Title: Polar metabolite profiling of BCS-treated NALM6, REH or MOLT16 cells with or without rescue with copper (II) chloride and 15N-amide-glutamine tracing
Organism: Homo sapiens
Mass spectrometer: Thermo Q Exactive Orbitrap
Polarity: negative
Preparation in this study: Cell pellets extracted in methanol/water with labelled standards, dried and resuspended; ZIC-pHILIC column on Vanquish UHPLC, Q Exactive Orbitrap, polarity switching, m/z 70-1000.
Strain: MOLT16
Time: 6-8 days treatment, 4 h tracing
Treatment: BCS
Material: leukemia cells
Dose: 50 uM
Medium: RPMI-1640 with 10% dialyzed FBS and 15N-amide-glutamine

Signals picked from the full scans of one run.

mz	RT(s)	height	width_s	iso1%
426.938	672	3.1e5	32	-
272.001	672	2.0e5	9	-
380.037	672	1.9e5	7	-
362.052	672	1.7e5	15	-
171.042	672	1.6e5	12	-
350.042	673	3.9e5	38	-
135.036	673	1.9e6	16	-
303.036	673	4.1e5	15	-
261.073	673	3.7e5	11	7
380.065	673	2.6e5	16	-
123.058	673	1.6e5	12	-
365.074	674	2.0e5	26	-
292.088	674	1.6e5	23	-
351.038	675	1.5e6	30	-
362.085	675	7.3e5	14	-
402.996	675	6.6e5	13	-
459.002	675	4.1e5	25	-
397.965	675	4.0e5	15	-
452.994	675	2.4e5	11	-
422.787	675	2.3e5	6	-
275.014	675	2.2e5	4	-
757.963	675	2.2e5	10	-
104.036	675	2.1e5	10	-
177.005	675	1.8e5	7	-
232.028	675	1.8e5	8	-
113.026	675	1.8e5	12	-
185.113	675	1.7e5	12	-
593.074	676	2.4e5	11	-
396.971	676	4.2e5	8	-
122.026	676	1.6e5	10	-
176.034	678	1.9e6	12	-
158.011	678	3.4e5	25	-
309.047	678	2.5e5	9	-
543.097	678	2.5e5	10	-
88.041	678	2.4e5	9	-
178.993	678	1.8e5	28	-
368.008	678	1.7e5	9	-
234.063	678	1.6e5	18	-
123.011	678	1.5e5	9	-
335.074	679	1.4e6	9	14
